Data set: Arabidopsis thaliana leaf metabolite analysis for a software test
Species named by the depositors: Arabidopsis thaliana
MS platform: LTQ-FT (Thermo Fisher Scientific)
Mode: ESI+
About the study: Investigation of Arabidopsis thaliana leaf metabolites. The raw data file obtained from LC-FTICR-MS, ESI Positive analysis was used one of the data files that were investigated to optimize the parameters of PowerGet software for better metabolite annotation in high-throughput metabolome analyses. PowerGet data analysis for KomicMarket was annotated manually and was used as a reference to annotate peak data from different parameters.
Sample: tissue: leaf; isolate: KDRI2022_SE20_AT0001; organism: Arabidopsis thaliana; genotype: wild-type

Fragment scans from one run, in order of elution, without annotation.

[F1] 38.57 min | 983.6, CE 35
# Peak m/z, RelativeIntensity
731.4, 999
655.2, 419
705.2, 215
897.2, 199
965.7, 154
681.4, 125
852.9, 124
775.3, 102
729.4, 100
795.3, 93
581.8, 88
511.8, 83
704.2, 82
821.5, 79
803.4, 75
732.1, 73
562.3, 72
524.7, 67
682.6, 64
784.5, 64
567.3, 63
563.3, 61

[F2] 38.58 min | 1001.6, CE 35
# Peak m/z, RelativeIntensity
709.3, 999
827.4, 800
695.4, 697
983.4, 446
533.3, 427
839.4, 265
710.6, 184
535.4, 176
703.0, 150
511.4, 142
911.7, 122
863.7, 106
964.9, 104
939.5, 101
825.4, 93
957.8, 88
909.8, 84
491.2, 76
515.9, 74
485.3, 74
419.2, 66
829.4, 61

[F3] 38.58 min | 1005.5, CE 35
# Peak m/z, RelativeIntensity
695.3, 999
713.3, 523
843.4, 198
533.3, 131
551.4, 56
935.4, 31
696.3, 24

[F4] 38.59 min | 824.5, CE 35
# Peak m/z, RelativeIntensity
693.9, 999
810.5, 643
336.3, 479
366.4, 467
712.3, 463
806.3, 452
778.5, 410
535.6, 371
788.5, 340
701.7, 312
499.3, 300
705.1, 286
726.3, 285
666.2, 262
507.2, 224
651.4, 214
612.3, 210
635.4, 208
729.1, 205
488.1, 195
736.9, 182
815.9, 181

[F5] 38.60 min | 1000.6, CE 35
# Peak m/z, RelativeIntensity
709.3, 999
957.9, 450
640.8, 422
939.7, 413
984.8, 343
839.6, 317
730.9, 310
896.5, 295
753.6, 279
976.8, 266
967.3, 255
525.2, 251
831.4, 250
829.9, 240
687.3, 239
695.5, 236
811.8, 230
838.6, 224
982.3, 222
956.6, 197
958.7, 164
513.1, 160

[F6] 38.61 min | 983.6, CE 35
# Peak m/z, RelativeIntensity
731.4, 999
965.4, 591
645.1, 548
655.3, 402
518.9, 401
717.3, 390
569.3, 343
293.4, 320
703.8, 275
853.4, 256
883.7, 233
511.3, 210
656.7, 210
895.3, 202
885.6, 164
275.3, 160
807.4, 149
868.2, 142
947.2, 139
749.3, 137
683.5, 135
899.6, 130

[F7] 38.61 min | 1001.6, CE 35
# Peak m/z, RelativeIntensity
983.4, 999
827.5, 965
709.4, 414
695.5, 390
839.5, 376
533.1, 358
932.4, 233
783.3, 205
984.3, 169
710.4, 151
511.3, 131
696.5, 130
797.4, 126
581.7, 124
364.3, 115
825.5, 108
953.2, 103
535.4, 101
730.0, 85
808.6, 84
510.3, 83
665.4, 79

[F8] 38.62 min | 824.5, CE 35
# Peak m/z, RelativeIntensity
788.3, 999
679.7, 823
439.7, 808
806.5, 770
696.4, 602
413.3, 554
726.1, 504
531.4, 498
717.7, 465
474.2, 457
500.3, 382
780.5, 367
805.7, 344
639.2, 307
305.1, 297
612.0, 292
627.6, 280
743.9, 268
694.3, 267
768.7, 255
567.3, 218
514.2, 218

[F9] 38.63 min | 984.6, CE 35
# Peak m/z, RelativeIntensity
693.4, 999
695.3, 792
823.6, 596
948.5, 325
898.3, 240
732.4, 225
461.4, 211
533.3, 193
822.2, 193
531.2, 173
731.2, 168
519.1, 163
523.4, 159
563.3, 139
347.4, 127
721.2, 115
380.2, 111
691.2, 110
821.4, 108
854.7, 96
327.0, 94
503.4, 92

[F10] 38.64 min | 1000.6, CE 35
# Peak m/z, RelativeIntensity
839.5, 999
869.5, 938
597.4, 608
888.4, 586
890.2, 553
709.2, 495
974.5, 452
962.8, 360
827.6, 356
551.4, 327
785.4, 327
696.3, 321
797.6, 304
589.5, 287
485.2, 277
910.1, 267
356.8, 264
957.4, 263
503.7, 252
657.1, 250
655.3, 231
931.5, 228

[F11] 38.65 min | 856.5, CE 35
# Peak m/z, RelativeIntensity
533.4, 999
565.3, 934
501.7, 648
505.2, 639
694.5, 491
707.1, 429
824.1, 407
529.2, 394
469.2, 337
562.9, 316
374.0, 299
797.5, 295
689.5, 280
549.4, 276
592.4, 274
630.9, 264
837.7, 249
772.3, 248
711.5, 225
600.4, 220
676.7, 215
758.4, 195

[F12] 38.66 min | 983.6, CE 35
# Peak m/z, RelativeIntensity
731.3, 999
821.1, 737
821.8, 417
655.0, 285
659.3, 266
732.8, 246
907.4, 232
897.4, 225
613.1, 186
703.1, 175
658.3, 170
951.6, 169
727.4, 163
512.1, 154
704.8, 150
655.7, 142
404.0, 131
599.6, 128
965.4, 125
879.6, 111
836.6, 83
939.3, 82

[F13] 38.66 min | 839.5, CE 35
# Peak m/z, RelativeIntensity
811.6, 999
632.5, 481
823.0, 325
554.8, 296
720.0, 247
675.6, 238
547.2, 230
821.2, 227
741.1, 226
627.2, 212
613.4, 205
597.6, 181
679.3, 176
472.2, 173
621.7, 166
519.4, 158
601.5, 157
462.1, 153
579.4, 147
711.5, 140
804.5, 131
669.4, 128

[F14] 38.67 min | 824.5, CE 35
# Peak m/z, RelativeIntensity
439.4, 999
638.6, 889
448.1, 804
696.1, 727
642.1, 506
371.2, 375
806.7, 317
455.3, 307
726.0, 263
561.0, 244
627.1, 234
373.3, 233
533.1, 195
360.0, 193
395.6, 192
532.2, 185
780.6, 153
565.1, 132
657.6, 112
663.5, 104
566.5, 95
741.3, 82

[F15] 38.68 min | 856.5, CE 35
# Peak m/z, RelativeIntensity
838.2, 999
533.4, 996
634.7, 970
824.3, 818
564.4, 533
505.5, 528
839.0, 387
619.3, 366
788.2, 359
527.1, 346
833.9, 301
768.4, 272
291.1, 267
397.1, 251
534.2, 241
620.4, 239
487.5, 227
551.6, 222
546.3, 204
518.5, 201
633.2, 201
812.8, 164

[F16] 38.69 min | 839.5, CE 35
# Peak m/z, RelativeIntensity
811.5, 999
533.1, 628
677.4, 243
518.5, 201
712.2, 198
632.5, 178
547.4, 173
627.6, 171
543.6, 165
573.0, 164
757.8, 160
708.6, 158
821.2, 157
804.4, 149
633.2, 149
645.4, 146
555.0, 143
812.3, 137
611.3, 133
710.2, 132
422.5, 120
741.3, 112

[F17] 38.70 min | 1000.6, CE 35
# Peak m/z, RelativeIntensity
928.1, 999
675.3, 949
838.3, 621
828.5, 616
952.7, 597
639.2, 504
511.2, 503
784.9, 488
509.5, 481
568.3, 431
836.4, 427
709.3, 396
947.4, 375
544.9, 343
808.3, 317
705.0, 303
979.9, 298
617.0, 292
588.5, 262
551.4, 257
767.6, 254
753.6, 233

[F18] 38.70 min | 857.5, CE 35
# Peak m/z, RelativeIntensity
533.3, 999
839.4, 427
825.2, 395
565.3, 365
755.5, 75
661.4, 74
810.4, 70
504.9, 68
677.1, 61
829.4, 60
605.4, 57
821.7, 57
789.4, 54
549.4, 53
823.4, 51
633.4, 51
795.6, 50
467.1, 49
767.3, 48
772.0, 47
678.1, 47
729.4, 42

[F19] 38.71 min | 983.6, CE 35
# Peak m/z, RelativeIntensity
731.4, 999
821.6, 519
965.3, 388
897.4, 305
655.4, 232
787.4, 222
659.5, 209
707.4, 204
691.6, 170
294.1, 142
847.3, 142
923.5, 141
863.6, 126
838.2, 103
640.6, 99
949.1, 89
809.4, 86
641.3, 79
771.4, 67
803.3, 67
493.3, 65
621.4, 62

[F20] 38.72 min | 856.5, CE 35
# Peak m/z, RelativeIntensity
565.3, 999
695.4, 754
676.8, 502
709.9, 457
774.9, 455
505.5, 445
772.5, 392
533.2, 385
797.3, 370
492.1, 370
661.1, 347
534.4, 328
644.3, 320
828.4, 305
525.4, 255
564.3, 248
747.3, 244
563.2, 218
728.3, 207
547.3, 178
669.9, 160
391.1, 138

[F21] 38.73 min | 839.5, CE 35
# Peak m/z, RelativeIntensity
811.5, 999
533.3, 449
547.3, 368
573.4, 184
645.3, 173
627.3, 124
661.4, 117
695.6, 106
677.2, 93
632.2, 88
741.7, 77
794.9, 77
358.9, 77
812.8, 74
657.3, 73
700.7, 72
559.2, 72
500.2, 70
726.2, 67
712.5, 64
756.2, 50
519.0, 48

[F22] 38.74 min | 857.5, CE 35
# Peak m/z, RelativeIntensity
533.3, 999
565.3, 585
839.4, 440
825.4, 326
675.5, 83
759.3, 70
695.3, 65
813.5, 60
771.3, 49
357.2, 46
346.9, 45
840.5, 41
391.2, 40
549.2, 39
483.3, 37
814.8, 36
551.3, 34
431.3, 31
588.4, 29
513.3, 29
631.3, 29
745.2, 27

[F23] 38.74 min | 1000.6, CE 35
# Peak m/z, RelativeIntensity
533.4, 999
984.4, 945
735.0, 761
742.4, 494
912.6, 434
425.1, 391
785.8, 384
532.8, 373
972.5, 365
699.4, 359
597.6, 334
619.7, 320
803.1, 309
364.1, 296
931.5, 292
838.3, 283
883.4, 273
875.5, 260
511.4, 254
714.4, 253
985.5, 227
548.0, 225

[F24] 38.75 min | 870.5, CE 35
# Peak m/z, RelativeIntensity
836.5, 999
852.3, 602
573.1, 430
774.0, 372
820.6, 332
698.5, 291
673.2, 277
657.2, 253
585.3, 215
680.3, 203
764.4, 166
530.3, 153
727.0, 153
545.0, 150
411.2, 149
792.6, 149
740.4, 138
609.6, 136
475.2, 129
765.1, 128
410.2, 115
544.2, 114

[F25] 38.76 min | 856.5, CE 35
# Peak m/z, RelativeIntensity
533.3, 999
695.3, 301
505.6, 197
565.3, 120
531.1, 68
525.3, 60
787.6, 60
347.4, 56
534.4, 53
781.8, 50
489.9, 47
829.7, 47
820.5, 46
563.0, 45
703.4, 43
593.4, 42
824.0, 41
838.5, 36
740.2, 26
599.8, 21
635.4, 21
473.2, 20

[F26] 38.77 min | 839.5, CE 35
# Peak m/z, RelativeIntensity
811.5, 999
533.3, 715
547.3, 679
632.4, 331
712.5, 320
821.3, 221
708.5, 218
383.1, 189
810.8, 172
483.4, 162
756.5, 159
645.6, 158
782.2, 149
741.2, 134
601.3, 132
812.5, 131
727.9, 125
672.5, 122
803.1, 114
579.3, 108
765.0, 107
728.6, 100

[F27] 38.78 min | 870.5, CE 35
# Peak m/z, RelativeIntensity
836.4, 999
852.4, 762
514.6, 642
543.5, 599
820.3, 521
698.4, 508
532.3, 478
680.3, 473
568.3, 433
602.2, 382
544.3, 380
708.3, 356
639.0, 330
821.4, 328
572.1, 302
573.2, 296
443.6, 287
628.2, 284
792.7, 254
450.3, 245
416.0, 223
578.1, 213

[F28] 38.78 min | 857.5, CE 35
# Peak m/z, RelativeIntensity
533.3, 999
839.5, 562
565.3, 461
825.4, 452
695.5, 115
675.3, 96
755.5, 92
795.4, 82
438.3, 76
813.5, 70
771.3, 65
787.5, 63
789.0, 59
769.3, 51
840.4, 50
347.1, 48
759.3, 47
549.3, 46
797.5, 44
547.2, 40
811.2, 36
592.7, 35

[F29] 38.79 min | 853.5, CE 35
# Peak m/z, RelativeIntensity
691.2, 999
835.1, 821
561.1, 566
613.0, 564
835.7, 436
657.5, 399
529.4, 372
763.3, 286
512.0, 265
349.1, 260
426.4, 236
673.5, 214
432.3, 204
814.7, 200
829.8, 194
365.0, 177
724.5, 176
637.3, 163
381.5, 159
457.3, 157
649.2, 157
725.1, 152

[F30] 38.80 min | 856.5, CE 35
# Peak m/z, RelativeIntensity
533.2, 999
565.3, 819
592.5, 301
838.4, 237
837.7, 174
439.4, 168
643.4, 164
771.3, 155
317.3, 150
534.3, 124
629.3, 120
437.1, 116
839.3, 106
387.0, 102
505.2, 95
457.4, 95
519.8, 95
547.2, 85
349.2, 81
331.2, 80
309.3, 76
581.1, 75
